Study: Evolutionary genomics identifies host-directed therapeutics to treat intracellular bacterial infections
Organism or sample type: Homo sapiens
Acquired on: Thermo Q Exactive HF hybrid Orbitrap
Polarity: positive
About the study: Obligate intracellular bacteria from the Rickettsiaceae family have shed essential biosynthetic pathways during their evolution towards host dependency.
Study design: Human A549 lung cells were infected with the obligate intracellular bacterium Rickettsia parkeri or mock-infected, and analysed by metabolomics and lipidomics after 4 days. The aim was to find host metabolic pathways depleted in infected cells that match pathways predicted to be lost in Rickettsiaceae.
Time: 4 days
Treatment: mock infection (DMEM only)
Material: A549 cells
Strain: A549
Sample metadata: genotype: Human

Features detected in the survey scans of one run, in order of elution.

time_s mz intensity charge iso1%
110 196.0479 2.7e5 - -
110 325.3213 2.3e5 - -
110 99.5122 3.5e5 - -
111 122.0965 1.0e6 - -
112 344.2274 5.1e5 - -
112 183.9848 3.0e5 - -
112 182.9750 2.3e5 - -
112 140.9616 3.0e5 - -
112 182.0221 2.3e5 - -
113 120.0807 6.5e5 - -
113 300.0923 5.5e5 1 19
113 214.0800 3.6e5 - -
113 341.9236 2.6e5 - -
113 128.1433 3.5e5 - -
114 113.9637 2.0e6 - -
114 181.1050 4.1e5 - -
114 415.0113 3.1e5 - -
115 83.0604 1.5e6 - -
115 388.2536 4.0e5 - -
115 244.9976 3.2e5 - -
115 183.1935 3.4e5 - -
115 192.1381 3.3e5 - -
116 142.9911 3.1e5 - -
117 129.1386 2.5e5 - -
117 130.0863 2.3e5 - -
117 182.1903 2.7e6 - -
117 194.1539 2.6e6 - -
117 100.0757 2.5e6 - -
117 150.0549 1.7e6 - -
117 70.0652 3.3e5 - -
117 196.1589 2.8e5 - -
117 129.9586 2.7e5 - -
117 181.0144 2.7e5 - -
117 137.0000 2.6e5 - -
117 182.9755 2.6e5 - -
117 432.2801 2.5e5 - -
117 196.1802 2.8e5 - -
118 145.9544 2.8e5 - -
119 100.0757 2.4e6 - -
119 83.0604 1.3e6 - -
119 250.0933 5.2e5 - -
119 160.0968 4.4e5 - -
119 242.0110 3.1e5 - -
121 110.5218 5.1e5 - -
121 214.0990 5.2e5 - -
121 83.0604 1.4e6 - -
121 88.1121 7.2e5 - -
122 124.0586 2.5e5 - -
123 100.0757 2.5e6 - -
124 102.1277 2.9e6 - -
124 214.0772 4.4e5 - -
124 113.9637 1.7e6 - -
124 134.0811 1.4e6 - -
125 116.0706 1.1e6 - -
125 196.1778 2.3e5 - -
125 100.0757 2.4e6 - -
126 214.1009 5.2e5 - -
126 86.0600 5.4e5 - -
128 113.9637 1.4e6 1 3
129 246.2425 3.6e5 - -
130 77.0390 2.7e5 - -
131 98.5120 2.2e6 - -
131 134.0811 1.6e6 - -
131 95.0491 2.3e5 - -
132 106.0863 5.5e5 - -
133 214.1013 4.3e5 - -
133 77.0390 3.0e5 - -
133 350.0102 7.2e5 - -
134 100.0757 2.6e6 - -
134 136.0617 1.9e6 - -
134 116.0706 1.5e6 - -
134 88.0757 8.1e5 - -
135 83.0604 1.4e6 - -
135 116.1434 4.8e5 - -
135 206.1021 2.5e5 - -
136 128.0706 5.1e5 - -
136 281.0953 3.4e5 - -
136 176.0648 2.8e5 - -
136 214.0799 4.5e5 - -
136 77.0390 3.1e5 - -
137 316.2116 9.1e5 - -
137 146.0811 4.2e5 - -
137 156.0655 2.9e5 - -
138 100.0757 2.6e6 - -
138 80.0495 1.6e6 - -
138 61.0398 1.0e6 - -
138 110.5218 3.6e5 - -
138 130.0685 3.0e5 - -
139 322.9913 3.7e5 - -
139 176.0665 3.3e5 - -
139 193.1432 2.3e5 - -
139 214.0800 4.1e5 - -
140 271.0196 5.0e5 - -
140 272.1853 4.6e5 - -
140 328.0410 3.5e5 - -
140 333.0199 2.5e5 - -
140 159.1239 2.4e5 - -
141 176.0651 3.3e5 - -
141 77.0390 2.9e5 - -
142 196.1794 2.6e5 - -
143 140.9617 3.0e5 - -
143 142.9619 2.3e5 - -
143 83.0604 1.3e6 - -
143 135.1015 9.0e5 - -
143 330.9155 2.3e5 - -
143 142.1338 3.0e6 1 7
143 287.8885 5.4e5 - -
144 102.1278 2.9e6 - -
145 328.9151 8.9e5 - -
145 214.0738 2.4e5 - -
145 113.9636 1.4e6 1 4
145 233.1118 3.1e5 - -
145 77.0390 2.8e5 - -
145 103.9556 2.4e5 - -
146 214.1016 4.4e5 - -
146 214.0997 4.2e5 - -
147 233.1115 2.6e5 - -
148 113.9637 1.3e6 - -
148 110.5218 2.5e5 - -
149 83.0604 1.5e6 - -
149 61.0398 9.9e5 - -
149 190.0531 4.2e5 - -
149 183.9848 2.4e5 - -
150 142.9620 2.2e5 - -
150 144.1382 9.4e5 1 9
150 196.1800 2.5e5 - -
150 136.1121 3.2e5 - -
150 425.9727 2.3e5 - -
151 100.0757 2.5e6 - -
152 130.0684 3.0e5 - -
152 158.0811 2.6e5 - -
152 77.0390 2.3e5 - -
152 61.0398 2.0e6 - -
152 95.0855 2.6e5 - -
152 110.5217 2.4e5 - -
152 176.0649 3.3e5 - -
153 147.0474 6.4e5 - -
153 176.0829 3.4e5 - -
153 196.1786 2.5e5 - -
154 214.1006 3.5e5 - -
154 104.0528 2.5e5 - -
154 233.0591 2.3e5 - -
155 166.0698 3.5e5 - -
155 265.9698 2.5e5 - -
155 174.1851 4.0e5 - -
155 187.1439 4.0e5 - -
157 100.0757 2.5e6 - -
157 110.5217 2.4e5 - -
157 77.0390 3.3e5 - -
158 299.1005 3.6e5 - -
160 273.0201 2.5e5 - -
160 191.9620 8.6e5 - -
160 176.0651 5.0e5 - -
160 189.1596 3.3e5 - -
160 152.1280 2.4e5 - -
161 214.0799 4.7e5 - -
162 98.5120 1.3e6 - -
162 233.1118 3.5e5 - -
162 86.0964 1.3e6 - -
162 125.1073 3.6e5 - -
162 193.9589 2.7e5 - -
163 80.0497 1.2e6 - -
163 77.0390 2.7e5 - -
164 114.0549 7.0e5 - -
164 132.0655 6.8e5 - -
164 140.9957 5.4e5 - -
164 178.0778 2.3e5 - -
164 100.0757 2.4e6 - -
164 159.0474 1.3e6 - -
164 201.9909 2.6e6 1 5
164 414.0825 4.4e5 1 18
165 114.0913 1.2e6 - -
165 160.9644 6.5e5 - -
165 177.0733 4.3e5 - -
165 340.0748 3.1e5 1 19
166 87.0263 7.2e5 - -
166 130.0684 4.3e5 - -
166 299.0483 2.5e5 - -
166 83.0604 1.6e6 - -
166 196.1589 2.8e5 - -
166 60.0445 1.0e6 - -
166 176.0650 6.1e5 - -
166 336.1433 3.5e5 - -
166 77.0390 2.6e5 - -
166 128.1433 2.3e5 - -
168 84.0808 9.8e5 - -
169 310.1472 6.6e5 - -
169 210.1144 2.8e5 - -
169 196.1801 2.5e5 - -
169 335.1473 2.5e5 - -
169 179.0729 2.9e5 - -
169 309.1510 2.8e5 - -
169 331.0633 8.3e5 1 20
170 83.0604 1.3e6 - -
171 98.5120 9.9e5 - -
171 219.0797 7.4e5 1 13
171 331.2048 2.4e5 - -
172 132.1018 1.8e6 - -
172 130.0685 3.8e5 - -
172 196.1590 2.5e5 - -
